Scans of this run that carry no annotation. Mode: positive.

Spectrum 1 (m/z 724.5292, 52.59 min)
184.081 = 6.3 / 523.484 = 8.3 / 685.433 = 100.0 / 686.449 = 51.9 / 687.428 = 10.3 / 687.446 = 7.1 / 721.479 = 13.0 / 721.540 = 6.7 / 722.555 = 13.6 / 724.534 = 9.5

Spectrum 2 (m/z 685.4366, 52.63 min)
303.222 = 2.9 / 683.222 = 3.6 / 683.270 = 2.7 / 685.436 = 100.0

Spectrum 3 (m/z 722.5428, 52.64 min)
95.100 = 7.6 / 184.081 = 16.0 / 187.143 = 7.6 / 387.238 = 7.6 / 681.492 = 5.2 / 685.436 = 100.0 / 686.445 = 40.0 / 719.568 = 5.2 / 720.559 = 6.6 / 722.539 = 24.0

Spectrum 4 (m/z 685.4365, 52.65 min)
424.257 = 2.7 / 642.374 = 2.9 / 683.427 = 4.1 / 685.437 = 100.0

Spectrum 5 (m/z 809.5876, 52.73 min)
135.105 = 9.5 / 146.981 = 23.0 / 150.128 = 100.0 / 151.131 = 12.2 / 184.074 = 29.2 / 603.537 = 9.4 / 625.511 = 12.6 / 806.555 = 18.1 / 807.567 = 10.6 / 809.585 = 20.2

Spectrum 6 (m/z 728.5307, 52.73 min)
146.979 = 8.4 / 184.070 = 9.4 / 524.477 = 8.7 / 663.445 = 8.9 / 665.595 = 8.9 / 685.436 = 100.0 / 686.436 = 58.3 / 687.424 = 9.3 / 724.528 = 8.6 / 728.532 = 16.1

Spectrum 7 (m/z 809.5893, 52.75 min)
135.107 = 11.5 / 146.981 = 18.6 / 150.129 = 100.0 / 151.128 = 17.6 / 184.073 = 33.6 / 625.532 = 13.3 / 805.557 = 12.6 / 806.554 = 17.7 / 807.564 = 17.0 / 809.592 = 24.0

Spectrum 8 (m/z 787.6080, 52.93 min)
125.001 = 6.2 / 184.074 = 100.0 / 599.481 = 5.4 / 601.498 = 5.3 / 722.549 = 8.9 / 723.557 = 5.5 / 783.570 = 16.9 / 784.578 = 24.0 / 785.601 = 12.5 / 787.602 = 21.6

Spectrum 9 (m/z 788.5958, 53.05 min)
122.095 = 11.7 / 184.075 = 100.0 / 185.077 = 10.8 / 649.191 = 8.8 / 722.546 = 15.0 / 723.558 = 8.9 / 768.557 = 9.2 / 784.583 = 29.8 / 785.589 = 24.1 / 786.602 = 42.2

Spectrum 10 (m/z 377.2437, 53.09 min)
150.130 = 4.7 / 222.917 = 7.1 / 375.278 = 6.7 / 377.243 = 100.0

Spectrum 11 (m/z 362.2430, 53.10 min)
158.958 = 12.1 / 226.948 = 17.5 / 230.064 = 5.3 / 321.302 = 8.1 / 360.249 = 9.7 / 362.244 = 100.0

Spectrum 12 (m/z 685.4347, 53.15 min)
683.438 = 4.0 / 685.433 = 100.0

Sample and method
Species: Homo sapiens
MS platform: maXis
Study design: Metabolomics of human cystic fibrosis lung tissue samples analysed by mass spectrometry.
Sample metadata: clinical group: cystic fibrosis; material: lung tissue; method: maXis instrument
Project: CysticFibrosis LungTissue
